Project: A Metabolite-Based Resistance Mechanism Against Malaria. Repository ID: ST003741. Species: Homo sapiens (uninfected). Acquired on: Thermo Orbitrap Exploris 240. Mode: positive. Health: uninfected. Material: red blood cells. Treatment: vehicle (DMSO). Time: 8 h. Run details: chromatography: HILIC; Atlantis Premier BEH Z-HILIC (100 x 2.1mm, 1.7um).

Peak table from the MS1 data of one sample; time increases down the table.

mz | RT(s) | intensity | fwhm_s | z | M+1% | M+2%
367.269 | 49 | 2.6e5 | 5 | - | - | -
210.112 | 49 | 2.6e5 | 4 | - | - | -
288.138 | 49 | 2.1e5 | 7 | - | - | -
392.218 | 49 | 2.0e5 | 5 | - | - | -
629.173 | 49 | 1.9e5 | 6 | - | - | -
369.142 | 49 | 1.7e5 | 5 | - | - | -
288.253 | 49 | 1.6e5 | 6 | - | - | -
382.280 | 49 | 1.4e5 | 6 | - | - | -
198.112 | 49 | 1.2e5 | 6 | - | - | -
322.258 | 49 | 1.0e5 | 7 | - | - | -
466.197 | 49 | 8.3e4 | 7 | - | - | -
338.253 | 49 | 8.1e4 | 8 | - | - | -
330.263 | 49 | 7.6e4 | 8 | - | - | -
448.186 | 49 | 7.3e4 | 6 | - | - | -
613.264 | 49 | 6.7e4 | 6 | - | - | -
344.243 | 49 | 5.7e4 | 8 | - | - | -
363.206 | 49 | 5.5e4 | 4 | - | - | -
214.180 | 50 | 5.5e5 | 5 | - | - | -
80.049 | 50 | 5.4e5 | 7 | - | - | -
82.065 | 50 | 2.4e5 | 7 | - | - | -
255.113 | 50 | 2.3e5 | 7 | - | - | -
480.213 | 50 | 2.2e5 | 7 | - | - | -
324.238 | 50 | 2.2e5 | 5 | - | - | -
479.205 | 50 | 2.0e5 | 6 | - | - | -
319.180 | 50 | 1.6e5 | 5 | - | - | -
310.222 | 50 | 1.5e5 | 6 | - | - | -
542.249 | 50 | 1.4e5 | 6 | - | - | -
657.255 | 50 | 1.3e5 | 6 | - | - | -
481.217 | 50 | 1.2e5 | 5 | - | - | -
361.176 | 50 | 9.0e4 | 6 | - | - | -
227.128 | 50 | 8.2e4 | 6 | - | - | -
641.260 | 50 | 7.4e4 | 4 | - | - | -
225.148 | 50 | 6.7e4 | 7 | - | - | -
354.248 | 50 | 5.7e4 | 5 | - | - | -
326.253 | 51 | 5.3e5 | 4 | - | - | -
184.097 | 51 | 5.3e5 | 4 | - | - | -
375.155 | 51 | 5.2e5 | 7 | 1 | 22 | -
200.164 | 51 | 4.6e5 | 5 | - | - | -
272.113 | 51 | 4.1e5 | 5 | - | - | -
194.081 | 51 | 3.8e5 | 7 | - | - | -
226.180 | 51 | 3.7e5 | 5 | - | - | -
152.070 | 51 | 3.3e5 | 5 | - | - | -
249.169 | 51 | 2.3e5 | 3 | - | - | -
182.154 | 51 | 2.1e5 | 5 | - | - | -
354.285 | 51 | 2.1e5 | 6 | - | - | -
207.159 | 51 | 1.6e5 | 3 | - | - | -
242.175 | 51 | 1.6e5 | 4 | - | - | -
116.107 | 51 | 1.4e5 | 8 | - | - | -
508.207 | 51 | 1.0e5 | 6 | - | - | -
266.196 | 51 | 1.0e5 | 5 | - | - | -
370.280 | 51 | 9.2e4 | 6 | - | - | -
624.170 | 51 | 8.7e4 | 6 | - | - | -
287.139 | 51 | 8.5e4 | 7 | - | - | -
599.249 | 51 | 7.9e4 | 5 | - | - | -
288.180 | 51 | 6.6e4 | 4 | - | - | -
498.223 | 51 | 6.5e4 | 4 | - | - | -
329.113 | 51 | 5.6e4 | 6 | - | - | -
244.190 | 51 | 5.2e5 | 5 | - | - | -
377.170 | 51 | 4.8e5 | 5 | 1 | 20 | -
540.233 | 51 | 2.3e5 | 6 | 1 | 32 | -
318.167 | 51 | 1.8e5 | 4 | - | - | -
356.264 | 51 | 9.4e4 | 5 | - | - | -
317.149 | 51 | 9.1e4 | 7 | - | - | -
478.197 | 51 | 8.6e4 | 7 | - | - | -
186.149 | 52 | 2.5e5 | 4 | - | - | -
452.373 | 52 | 1.8e5 | 4 | - | - | -
273.167 | 52 | 1.8e5 | 4 | - | - | -
454.388 | 52 | 1.7e5 | 4 | - | - | -
212.164 | 52 | 1.6e5 | 6 | - | - | -
316.118 | 52 | 1.6e5 | 3 | - | - | -
296.206 | 52 | 1.3e5 | 5 | - | - | -
395.181 | 52 | 1.3e5 | 4 | - | - | -
285.123 | 52 | 1.2e5 | 5 | - | - | -
312.238 | 52 | 1.0e5 | 4 | - | - | -
270.279 | 52 | 9.8e4 | 5 | - | - | -
496.208 | 52 | 9.7e4 | 4 | - | - | -
211.133 | 52 | 8.5e4 | 4 | - | - | -
238.107 | 52 | 8.0e4 | 5 | - | - | -
257.222 | 52 | 7.6e4 | 6 | - | - | -
626.167 | 52 | 6.3e4 | 4 | - | - | -
448.341 | 53 | 5.6e5 | 4 | - | - | -
172.133 | 53 | 4.9e5 | 7 | 1 | 8 | -
317.113 | 53 | 4.2e5 | 4 | - | - | -
356.228 | 53 | 3.1e5 | 5 | - | - | -
355.126 | 53 | 2.1e5 | 3 | - | - | -
421.160 | 53 | 1.9e5 | 4 | - | - | -
198.149 | 53 | 1.6e5 | 5 | - | - | -
240.086 | 53 | 1.6e5 | 7 | - | - | -
524.202 | 53 | 1.5e5 | 6 | - | - | -
558.244 | 53 | 1.0e5 | 4 | - | - | -
155.106 | 53 | 7.0e4 | 5 | - | - | -
532.350 | 53 | 6.4e4 | 4 | - | - | -
286.274 | 54 | 5.0e5 | 5 | - | - | -
370.295 | 54 | 4.5e5 | 3 | - | - | -
438.321 | 54 | 3.7e5 | 3 | - | - | -
370.243 | 54 | 3.7e5 | 6 | - | - | -
342.212 | 54 | 3.5e5 | 5 | - | - | -
214.253 | 54 | 3.5e5 | 5 | - | - | -
346.331 | 54 | 3.2e5 | 4 | - | - | -
244.118 | 54 | 3.1e5 | 4 | - | - | -
464.336 | 54 | 3.1e5 | 4 | - | - | -
494.404 | 54 | 2.6e5 | 3 | - | - | -
650.438 | 54 | 2.6e5 | 3 | - | - | -
442.352 | 54 | 2.4e5 | 3 | - | - | -
512.202 | 54 | 2.3e5 | 4 | - | - | -
407.181 | 54 | 2.0e5 | 8 | - | - | -
342.248 | 54 | 2.0e5 | 3 | - | - | -
154.086 | 54 | 1.9e5 | 4 | - | - | -
183.149 | 54 | 1.8e5 | 7 | - | - | -
405.165 | 54 | 1.5e5 | 6 | - | - | -
619.163 | 54 | 1.3e5 | 5 | - | - | -
377.134 | 54 | 1.1e5 | 6 | - | - | -
214.143 | 54 | 8.4e4 | 6 | - | - | -
238.165 | 55 | 5.5e5 | 3 | - | - | -
363.154 | 55 | 5.4e5 | 4 | - | - | -
267.180 | 55 | 5.3e5 | 6 | - | - | -
440.336 | 55 | 5.3e5 | 4 | - | - | -
254.159 | 55 | 5.1e5 | 5 | - | - | -
223.154 | 55 | 4.3e5 | 4 | - | - | -
214.107 | 55 | 4.2e5 | 4 | - | - | -
193.143 | 55 | 4.1e5 | 6 | - | - | -
272.258 | 55 | 4.1e5 | 3 | - | - | -
186.221 | 55 | 4.1e5 | 4 | - | - | -
316.211 | 55 | 3.8e5 | 6 | - | - | -
594.376 | 55 | 3.7e5 | 3 | - | - | -
200.091 | 55 | 3.7e5 | 3 | - | - | -
170.117 | 55 | 3.6e5 | 4 | - | - | -
139.123 | 55 | 3.5e5 | 5 | - | - | -
243.206 | 55 | 3.4e5 | 4 | - | - | -
226.165 | 55 | 2.9e5 | 3 | - | - | -
379.149 | 55 | 2.8e5 | 6 | - | - | -
230.102 | 55 | 2.7e5 | 3 | - | - | -
125.107 | 55 | 2.7e5 | 5 | - | - | -
260.112 | 55 | 2.6e5 | 3 | - | - | -
232.118 | 55 | 2.4e5 | 3 | - | - | -
188.128 | 55 | 2.1e5 | 4 | - | - | -
246.097 | 55 | 2.0e5 | 4 | - | - | -
228.232 | 55 | 1.8e5 | 3 | - | - | -
480.332 | 55 | 1.7e5 | 5 | - | - | -
349.139 | 55 | 1.7e5 | 8 | - | - | -
175.096 | 55 | 1.6e5 | 3 | - | - | -
216.196 | 55 | 1.6e5 | 6 | - | - | -
202.142 | 55 | 1.5e5 | 7 | - | - | -
215.175 | 55 | 1.5e5 | 9 | - | - | -
222.149 | 55 | 1.3e5 | 5 | - | - | -
87.044 | 55 | 1.2e5 | 4 | - | - | -
381.165 | 55 | 1.2e5 | 4 | - | - | -
622.407 | 55 | 1.2e5 | 3 | - | - | -
215.125 | 55 | 9.0e4 | 5 | - | - | -
190.979 | 56 | 5.5e5 | 3 | - | - | -
76.039 | 56 | 5.1e5 | 32 | - | - | -
192.976 | 56 | 3.3e5 | 3 | - | - | -
202.180 | 56 | 2.4e5 | 4 | - | - | -
122.096 | 56 | 2.4e5 | 5 | - | - | -
270.155 | 56 | 2.1e5 | 5 | - | - | -
261.111 | 56 | 2.1e5 | 6 | - | - | -
302.196 | 56 | 1.9e5 | 6 | - | - | -
203.108 | 56 | 1.7e5 | 4 | - | - | -
261.123 | 56 | 1.6e5 | 3 | - | - | -
181.988 | 56 | 1.5e5 | 3 | - | - | -
542.207 | 56 | 1.5e5 | 5 | - | - | -
187.144 | 56 | 1.1e5 | 3 | - | - | -
208.133 | 56 | 9.3e4 | 7 | - | - | -
346.222 | 56 | 6.7e4 | 6 | - | - | -
130.086 | 56 | 6.1e4 | 13 | - | - | -
144.065 | 56 | 5.7e4 | 25 | - | - | -
100.112 | 57 | 3.0e5 | 9 | - | - | -
186.981 | 57 | 2.9e5 | 7 | - | - | -
167.013 | 57 | 1.8e5 | 5 | - | - | -
125.986 | 57 | 1.3e5 | 4 | - | - | -
225.126 | 57 | 1.1e5 | 7 | - | - | -
223.988 | 57 | 9.7e4 | 6 | - | - | -
118.122 | 57 | 7.4e4 | 7 | - | - | -
128.070 | 57 | 6.1e4 | 17 | - | - | -
118.086 | 58 | 3.0e5 | 20 | - | - | -
97.076 | 58 | 2.8e5 | 14 | - | - | -
73.076 | 58 | 8.3e4 | 12 | - | - | -
129.102 | 58 | 6.5e4 | 9 | - | - | -
217.085 | 58 | 5.3e4 | 10 | - | - | -
173.078 | 59 | 4.7e5 | 12 | 1 | 7 | -
90.091 | 59 | 1.5e5 | 20 | - | - | -
98.071 | 59 | 7.0e4 | 7 | - | - | -
139.050 | 59 | 6.0e4 | 12 | - | - | -
69.045 | 59 | 5.8e4 | 20 | - | - | -
189.052 | 60 | 1.4e5 | 12 | - | - | -
221.169 | 60 | 9.2e4 | 7 | 2 | 25 | -
115.086 | 60 | 5.2e4 | 17 | - | - | -
243.183 | 61 | 1.3e5 | 7 | 2 | 30 | -
79.021 | 62 | 5.6e5 | 3 | - | - | -
150.055 | 62 | 3.8e5 | 11 | 1 | 9 | -
284.187 | 63 | 1.8e5 | 10 | 1 | 12 | -
283.191 | 63 | 5.2e4 | 10 | - | - | -
388.316 | 64 | 6.8e4 | 24 | 1 | 21 | -
183.084 | 64 | 6.2e4 | 11 | - | - | -
240.161 | 65 | 1.1e5 | 7 | - | - | -
196.154 | 65 | 2.2e5 | 7 | 1 | 6 | -
168.123 | 65 | 2.0e5 | 15 | - | - | -
80.024 | 65 | 1.6e5 | 4 | - | - | -
184.169 | 66 | 8.7e4 | 7 | - | - | -
232.154 | 67 | 3.1e5 | 6 | 1 | 10 | -
175.086 | 67 | 2.4e5 | 5 | 1 | 11 | -
374.301 | 67 | 6.3e4 | 19 | - | - | -
63.998 | 68 | 6.8e4 | 11 | - | - | -
60.044 | 69 | 2.2e5 | 4 | - | - | -
88.075 | 74 | 3.0e5 | 37 | 1 | 7 | -
375.321 | 75 | 2.7e5 | 17 | 1 | 23 | -
113.107 | 75 | 2.2e5 | 32 | 1 | 10 | -
115.123 | 75 | 1.3e5 | 18 | - | - | -
139.123 | 75 | 1.1e5 | 12 | - | - | -
60.044 | 76 | 2.8e5 | 18 | - | - | -
709.514 | 77 | 2.0e5 | 21 | 1 | 26 | -
85.076 | 78 | 2.4e5 | 4 | - | - | -
80.024 | 78 | 4.7e5 | 6 | - | - | -
460.269 | 78 | 2.2e5 | 11 | 1 | 30 | -
343.331 | 78 | 8.0e4 | 17 | - | - | -
625.178 | 79 | 6.4e4 | 12 | 1 | 37 | 48
256.300 | 81 | 7.5e4 | 18 | - | - | -
378.357 | 81 | 5.6e4 | 19 | - | - | -
144.982 | 82 | 2.4e5 | 10 | - | - | -
228.268 | 82 | 1.4e5 | 18 | 1 | 16 | -
146.980 | 82 | 1.2e5 | 10 | - | - | -
326.378 | 82 | 5.8e4 | 18 | - | - | -
708.510 | 83 | 4.1e5 | 21 | - | - | -
253.264 | 83 | 1.4e5 | 18 | - | - | -
310.222 | 83 | 1.1e5 | 6 | - | - | -
322.258 | 83 | 6.5e4 | 22 | - | - | -
564.358 | 83 | 5.9e4 | 17 | - | - | -
344.227 | 84 | 4.7e5 | 6 | 1 | 15 | 9
360.362 | 84 | 1.1e5 | 30 | - | - | -
364.342 | 84 | 1.0e5 | 33 | - | - | -
352.233 | 84 | 7.4e4 | 20 | 1 | 30 | -
283.175 | 85 | 5.7e5 | 6 | 1 | 10 | -
393.165 | 85 | 3.8e5 | 4 | 1 | 24 | -
328.233 | 85 | 3.5e5 | 5 | 1 | 17 | -
388.254 | 85 | 2.5e5 | 13 | 1 | 24 | 11
287.080 | 85 | 2.2e5 | 16 | - | - | -
432.280 | 85 | 1.7e5 | 14 | 1 | 23 | -
476.306 | 85 | 1.4e5 | 17 | 1 | 25 | -
520.332 | 85 | 8.0e4 | 13 | 1 | 31 | -
362.326 | 85 | 6.9e4 | 12 | - | - | -
170.117 | 86 | 4.4e5 | 4 | - | - | -
619.163 | 86 | 4.2e5 | 5 | 1 | 33 | -
167.154 | 86 | 3.5e5 | 5 | - | - | -
210.110 | 86 | 3.4e5 | 3 | - | - | -
188.128 | 86 | 2.8e5 | 4 | - | - | -
198.076 | 86 | 2.8e5 | 3 | - | - | -
321.131 | 86 | 1.3e5 | 5 | - | - | -
214.253 | 86 | 8.5e4 | 19 | - | - | -
269.258 | 86 | 7.3e4 | 4 | - | - | -
316.248 | 86 | 6.9e4 | 5 | - | - | -
358.295 | 86 | 6.8e4 | 4 | - | - | -
333.144 | 86 | 6.1e4 | 7 | - | - | -
181.170 | 86 | 6.1e4 | 5 | - | - | -
296.206 | 86 | 6.0e4 | 4 | - | - | -
540.446 | 86 | 5.7e4 | 115 | - | - | -
288.289 | 86 | 5.6e4 | 7 | - | - | -
296.170 | 86 | 5.4e4 | 6 | - | - | -
277.104 | 87 | 3.9e5 | 5 | - | - | -
261.131 | 87 | 3.5e5 | 3 | - | - | -
315.134 | 87 | 2.8e5 | 4 | 1 | 24 | -
80.020 | 87 | 2.4e5 | 22 | - | - | -
328.213 | 87 | 1.1e5 | 6 | - | - | -
300.182 | 87 | 1.0e5 | 5 | - | - | -
456.332 | 87 | 8.1e4 | 5 | - | - | -
306.306 | 87 | 5.9e4 | 24 | - | - | -
182.190 | 88 | 1.5e5 | 7 | - | - | -
68.464 | 88 | 1.0e5 | 6 | - | - | -
63.998 | 88 | 9.0e4 | 15 | - | - | -
217.104 | 89 | 5.6e5 | 5 | 1 | 8 | -
233.078 | 89 | 5.4e5 | 5 | - | - | -
284.187 | 89 | 5.0e5 | 4 | 1 | 9 | -
133.086 | 89 | 1.7e5 | 6 | - | - | -
89.060 | 89 | 1.7e5 | 5 | - | - | -
177.112 | 89 | 1.3e5 | 5 | - | - | -
283.191 | 89 | 1.2e5 | 4 | - | - | -
261.111 | 89 | 8.8e4 | 4 | - | - | -
203.108 | 89 | 5.3e4 | 4 | - | - | -
68.575 | 90 | 1.8e5 | 11 | - | - | -
452.394 | 90 | 1.2e5 | 41 | 1 | 28 | -
230.248 | 90 | 9.0e4 | 7 | - | - | -
664.160 | 90 | 6.5e4 | 6 | - | - | -
697.211 | 90 | 1.9e5 | 4 | 1 | 46 | 26
214.086 | 90 | 1.1e5 | 8 | - | - | -
298.186 | 90 | 6.7e4 | 13 | - | - | -
722.118 | 90 | 5.6e4 | 5 | - | - | -
391.149 | 91 | 2.5e5 | 7 | 1 | 26 | -
77.132 | 91 | 1.7e5 | 4 | - | - | -
690.109 | 91 | 1.5e5 | 36 | 1 | 42 | -
288.217 | 91 | 1.2e5 | 5 | - | - | -
735.270 | 91 | 6.9e4 | 5 | - | - | -
675.138 | 91 | 6.8e4 | 3 | - | - | -
76.039 | 92 | 5.0e5 | 11 | - | - | -
661.234 | 92 | 2.9e5 | 5 | - | - | -
90.055 | 92 | 2.5e5 | 59 | - | - | -
246.242 | 92 | 1.9e5 | 5 | - | - | -
438.378 | 92 | 1.8e5 | 230 | - | - | -
408.368 | 92 | 1.3e5 | 28 | - | - | -
404.311 | 92 | 1.1e5 | 4 | - | - | -
262.237 | 92 | 1.1e5 | 4 | - | - | -
600.467 | 92 | 6.6e4 | 19 | - | - | -
705.243 | 92 | 6.4e4 | 8 | - | - | -
338.253 | 92 | 5.8e4 | 20 | - | - | -
442.337 | 92 | 5.7e4 | 30 | - | - | -
669.179 | 93 | 4.4e5 | 9 | 1 | 35 | 31
286.201 | 93 | 3.4e5 | 4 | - | - | -
661.174 | 93 | 3.3e5 | 9 | 1 | 47 | -
341.243 | 93 | 2.6e5 | 7 | 1 | 27 | -
407.144 | 93 | 1.9e5 | 4 | - | - | -
803.297 | 93 | 1.6e5 | 6 | 1 | 42 | -
68.243 | 93 | 1.6e5 | 10 | - | - | -
424.363 | 93 | 1.4e5 | 273 | - | - | -
482.405 | 93 | 1.4e5 | 250 | - | - | -
154.045 | 93 | 1.3e5 | 14 | - | - | -
526.431 | 93 | 1.2e5 | 81 | 1 | 37 | -
512.415 | 93 | 1.2e5 | 30 | 1 | 48 | -
655.207 | 93 | 1.1e5 | 9 | 1 | 44 | -
384.295 | 93 | 1.1e5 | 46 | - | - | -
660.166 | 93 | 9.5e4 | 17 | - | - | -
496.420 | 93 | 9.2e4 | 42 | - | - | -
116.070 | 93 | 8.3e4 | 25 | - | - | -
482.192 | 93 | 8.2e4 | 4 | - | - | -
570.457 | 93 | 7.9e4 | 219 | - | - | -
420.332 | 93 | 7.6e4 | 66 | - | - | -
325.248 | 93 | 5.7e4 | 23 | - | - | -
144.065 | 93 | 5.6e4 | 69 | - | - | -
698.142 | 93 | 5.3e4 | 12 | - | - | -
154.043 | 93 | 5.2e4 | 10 | - | - | -
168.123 | 94 | 5.1e5 | 4 | - | - | -
175.086 | 94 | 4.5e5 | 4 | - | - | -
173.078 | 94 | 3.6e5 | 3 | - | - | -
379.150 | 94 | 2.8e5 | 4 | - | - | -
189.052 | 94 | 2.6e5 | 4 | - | - | -
243.206 | 94 | 2.5e5 | 4 | - | - | -
124.058 | 94 | 2.4e5 | 5 | - | - | -
139.123 | 94 | 2.4e5 | 4 | - | - | -
301.957 | 94 | 2.2e5 | 5 | - | - | -
227.211 | 94 | 2.1e5 | 3 | - | - | -
395.144 | 94 | 2.1e5 | 6 | - | - | -
77.244 | 94 | 1.9e5 | 6 | - | - | -
274.201 | 94 | 1.9e5 | 3 | - | - | -
544.228 | 94 | 1.7e5 | 3 | - | - | -
316.211 | 94 | 1.6e5 | 5 | - | - | -
468.389 | 94 | 1.3e5 | 236 | 1 | 26 | -
363.154 | 94 | 1.3e5 | 3 | - | - | -
512.202 | 94 | 1.3e5 | 3 | - | - | -
272.185 | 94 | 1.0e5 | 5 | - | - | -
244.190 | 94 | 8.8e4 | 17 | - | - | -
684.201 | 94 | 6.8e4 | 10 | - | - | -
288.253 | 94 | 6.2e4 | 15 | - | - | -
326.253 | 94 | 5.4e4 | 27 | - | - | -
520.339 | 95 | 5.7e5 | 3 | 1 | 37 | -
738.223 | 95 | 4.4e5 | 3 | - | - | -
487.352 | 95 | 4.2e5 | 5 | 1 | 17 | -
697.188 | 95 | 3.4e5 | 5 | - | - | -
159.031 | 95 | 3.1e5 | 6 | - | - | -
494.323 | 95 | 2.6e5 | 3 | - | - | -
518.322 | 95 | 2.5e5 | 3 | - | - | -
120.048 | 95 | 2.3e5 | 5 | - | - | -
452.313 | 95 | 2.2e5 | 3 | - | - | -
675.212 | 95 | 1.8e5 | 10 | 1 | 26 | -
508.375 | 95 | 1.7e5 | 3 | - | - | -
468.308 | 95 | 1.2e5 | 4 | - | - | -
494.360 | 95 | 1.2e5 | 3 | - | - | -
454.328 | 95 | 1.2e5 | 4 | - | - | -
166.086 | 95 | 1.0e5 | 5 | - | - | -
62.018 | 95 | 8.8e4 | 6 | - | - | -
198.148 | 95 | 6.7e4 | 6 | - | - | -
614.483 | 95 | 6.4e4 | 29 | - | - | -
480.334 | 95 | 6.0e4 | 7 | - | - | -
222.970 | 95 | 6.0e4 | 10 | - | - | -
128.070 | 95 | 5.5e4 | 10 | - | - | -
124.039 | 95 | 5.5e4 | 15 | - | - | -
184.169 | 96 | 5.3e5 | 4 | - | - | -
616.209 | 96 | 3.8e5 | 12 | - | - | -
706.219 | 96 | 2.6e5 | 7 | 1 | 39 | -
128.143 | 96 | 2.3e5 | 4 | - | - | -
720.234 | 96 | 1.5e5 | 9 | 1 | 37 | -
155.106 | 96 | 5.9e4 | 9 | - | - | -
298.274 | 96 | 5.5e4 | 72 | - | - | -
228.196 | 97 | 2.4e5 | 152 | 1 | 25 | -
660.213 | 97 | 1.2e5 | 12 | - | - | -
664.160 | 97 | 8.9e4 | 5 | - | - | -
94.032 | 97 | 6.6e4 | 11 | - | - | -
168.065 | 98 | 4.3e5 | 5 | - | - | -
674.134 | 98 | 1.5e5 | 38 | - | - | -
682.168 | 98 | 8.8e4 | 18 | 1 | 49 | -
79.017 | 98 | 8.4e4 | 19 | - | - | -
556.441 | 98 | 7.7e4 | 62 | - | - | -
176.128 | 98 | 6.7e4 | 5 | - | - | -
676.131 | 98 | 5.8e4 | 8 | - | - | -
293.149 | 99 | 2.7e5 | 4 | - | - | -
146.154 | 99 | 2.2e5 | 4 | - | - | -
306.148 | 99 | 1.6e5 | 5 | - | - | -
64.016 | 99 | 1.1e5 | 131 | - | - | -
691.112 | 99 | 8.1e4 | 27 | - | - | -
346.222 | 99 | 7.1e4 | 6 | - | - | -
76.039 | 100 | 3.9e5 | 5 | - | - | -
194.117 | 100 | 1.8e5 | 9 | - | - | -
652.148 | 100 | 1.2e5 | 43 | - | - | -
121.039 | 101 | 2.2e5 | 5 | - | - | -
